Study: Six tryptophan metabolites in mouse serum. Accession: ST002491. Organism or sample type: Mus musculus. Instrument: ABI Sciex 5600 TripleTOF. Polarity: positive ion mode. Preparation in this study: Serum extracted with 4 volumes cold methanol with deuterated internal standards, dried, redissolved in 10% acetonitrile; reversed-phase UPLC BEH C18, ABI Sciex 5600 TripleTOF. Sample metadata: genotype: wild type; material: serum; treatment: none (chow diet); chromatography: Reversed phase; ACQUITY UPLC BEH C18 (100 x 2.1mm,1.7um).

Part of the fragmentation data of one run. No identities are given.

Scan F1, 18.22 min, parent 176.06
-----
91.0538, 55
92.9020, 55
93.8988, 83
95.0875, 56
134.0983, 22
134.9220, 100
158.0442, 96
-----

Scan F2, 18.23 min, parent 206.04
-----
55.0529, 24
56.9635, 100
57.0715, 8
73.0267, 82
79.0521, 19
82.9780, 24
130.9992, 36
-----

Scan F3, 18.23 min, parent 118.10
-----
55.9335, 9
57.9327, 14
58.0656, 100
59.0720, 28
59.9300, 27
61.9270, 9
72.9365, 10
76.9324, 25
99.9654, 5
-----

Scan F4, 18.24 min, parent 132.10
-----
51.0264, 5
55.9329, 8
61.9300, 10
62.9283, 100
90.9047, 51
103.9554, 39
132.0961, 19
-----

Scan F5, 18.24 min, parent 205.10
-----
73.9520, 13
77.0456, 18
79.0502, 5
81.0684, 14
82.9777, 19
115.0514, 22
123.0784, 100
131.0067, 53
145.1094, 12
149.0240, 47
-----

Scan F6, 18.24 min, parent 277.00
-----
51.9384, 17
93.0674, 46
129.8836, 81
135.9278, 55
136.9864, 55
152.0628, 87
183.0329, 64
199.0280, 100
-----

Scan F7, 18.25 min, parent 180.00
-----
53.9452, 21
73.0263, 24
79.0508, 100
108.0839, 88
134.0999, 33
-----

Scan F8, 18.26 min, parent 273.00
-----
119.0858, 76
125.8677, 52
140.9902, 74
164.8726, 100
176.9664, 21
228.1937, 47
254.8646, 25
-----

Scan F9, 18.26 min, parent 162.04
-----
57.9330, 11
70.0653, 12
72.0434, 7
73.0275, 100
91.0575, 6
116.0680, 7
116.0759, 9
130.0639, 11
146.0877, 14
-----

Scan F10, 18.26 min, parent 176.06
-----
77.0424, 28
93.9015, 47
130.0715, 49
134.0998, 37
134.9348, 100
146.0955, 65
-----

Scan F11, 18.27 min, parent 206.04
-----
55.0515, 39
56.9635, 20
67.0600, 100
70.9563, 44
72.9388, 30
97.9517, 35
-----

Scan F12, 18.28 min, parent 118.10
-----
58.0646, 100
59.0725, 17
59.9297, 30
61.9262, 14
72.9376, 20
76.9323, 28
-----
